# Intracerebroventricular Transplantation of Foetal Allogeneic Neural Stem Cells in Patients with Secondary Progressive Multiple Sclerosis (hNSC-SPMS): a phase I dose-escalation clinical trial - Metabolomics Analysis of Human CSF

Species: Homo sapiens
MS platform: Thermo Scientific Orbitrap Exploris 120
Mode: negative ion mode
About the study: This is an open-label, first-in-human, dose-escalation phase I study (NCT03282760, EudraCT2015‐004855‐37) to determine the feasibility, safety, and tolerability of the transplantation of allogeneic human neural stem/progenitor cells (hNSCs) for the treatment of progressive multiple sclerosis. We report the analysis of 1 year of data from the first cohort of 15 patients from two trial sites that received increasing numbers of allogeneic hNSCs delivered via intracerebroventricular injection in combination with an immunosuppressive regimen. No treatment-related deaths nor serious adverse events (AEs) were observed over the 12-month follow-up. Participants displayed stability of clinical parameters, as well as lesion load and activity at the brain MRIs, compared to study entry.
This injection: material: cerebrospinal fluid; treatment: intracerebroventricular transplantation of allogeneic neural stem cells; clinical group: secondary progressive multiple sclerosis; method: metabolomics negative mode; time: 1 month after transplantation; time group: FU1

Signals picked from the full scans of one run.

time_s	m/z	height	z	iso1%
169	429.1948	7.1e5	-	-
169	473.3851	5.0e5	-	-
169	593.3733	3.9e5	-	-
169	613.5415	3.5e5	-	-
169	611.3838	3.4e5	-	-
169	805.1042	3.2e5	-	-
169	701.5214	3.0e5	-	-
169	534.3546	2.6e5	-	-
169	923.3986	2.6e5	1	69
169	617.4819	2.4e5	1	45
169	821.1164	2.2e5	-	-
169	535.4027	1.9e5	-	-
169	277.1844	1.2e5	-	-
169	654.1441	1.1e6	1	67
169	859.0913	2.5e5	-	-
169	641.1258	2.0e5	-	-
169	809.0439	1.8e5	-	-
169	180.0336	1.6e5	-	-
169	812.0727	1.3e5	-	-
169	834.3498	1.2e5	-	-
169	121.0295	1.2e5	-	-
169	239.0774	8.3e5	-	-
169	639.1279	7.6e5	-	-
169	785.0536	7.5e5	1	63
169	609.5102	4.5e5	-	-
169	248.0799	3.5e5	-	-
169	597.1174	3.3e5	1	41
169	417.3407	3.0e5	-	-
169	512.3616	2.9e5	-	-
169	172.9579	2.1e5	-	-
169	633.0943	1.9e5	-	-
169	956.1511	1.5e5	-	-
169	419.1517	1.2e5	-	-
169	129.0557	1.2e5	-	-
170	279.2329	9.1e5	1	25
170	629.0991	7.3e5	1	64
170	161.0456	1.5e5	-	-
170	305.1974	1.4e5	-	-
170	665.1019	1.3e5	-	-
170	65.0145	4.2e5	-	-
